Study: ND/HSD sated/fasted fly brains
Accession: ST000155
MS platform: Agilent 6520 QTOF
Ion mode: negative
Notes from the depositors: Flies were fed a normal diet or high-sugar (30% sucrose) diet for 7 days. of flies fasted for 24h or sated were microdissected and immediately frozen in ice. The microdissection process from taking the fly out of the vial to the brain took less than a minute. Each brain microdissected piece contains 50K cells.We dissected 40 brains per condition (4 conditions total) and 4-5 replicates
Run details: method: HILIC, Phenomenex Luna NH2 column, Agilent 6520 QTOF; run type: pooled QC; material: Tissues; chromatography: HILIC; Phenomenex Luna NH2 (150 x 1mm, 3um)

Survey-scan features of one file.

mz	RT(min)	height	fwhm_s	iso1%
704.555	6.38	1.6e3	12	42
511.227	6.38	1.4e3	16	41
557.335	6.38	1.3e3	14	-
604.968	6.38	1.2e3	5	-
686.956	6.38	1.1e3	4	-
120.038	6.38	9.2e2	18	-
115.075	6.38	9.2e2	17	-
280.385	6.38	8.0e2	12	-
593.228	6.40	8.9e2	16	-
561.486	6.40	8.9e2	11	-
362.973	6.40	7.0e2	28	-
746.549	6.41	1.1e3	7	-
492.993	6.41	1.0e3	10	-
248.973	6.41	8.7e2	21	-
298.036	6.41	8.6e2	30	-
291.093	6.41	7.3e2	13	-
433.258	6.43	2.5e3	5	-
367.220	6.43	2.4e3	13	27
257.052	6.43	1.8e3	13	-
997.013	6.43	1.3e3	63	-
559.470	6.43	1.1e3	16	-
601.361	6.43	8.5e2	11	-
457.186	6.43	8.2e2	4	-
721.466	6.43	7.2e2	6	-
216.031	6.45	2.9e3	51	-
235.181	6.45	1.6e3	125	-
559.464	6.45	1.2e3	8	-
345.205	6.45	9.9e2	19	-
254.957	6.45	8.1e2	4	-
441.225	6.46	2.8e3	5	26
557.454	6.46	2.3e3	13	46
855.535	6.46	1.5e3	14	-
639.455	6.46	1.2e3	14	-
457.276	6.46	1.0e3	16	-
585.260	6.46	7.3e2	5	-
411.241	6.48	2.5e3	14	27
523.226	6.48	2.2e3	18	-
358.990	6.48	1.5e3	16	-
391.203	6.48	1.4e3	12	-
672.275	6.48	1.4e3	18	-
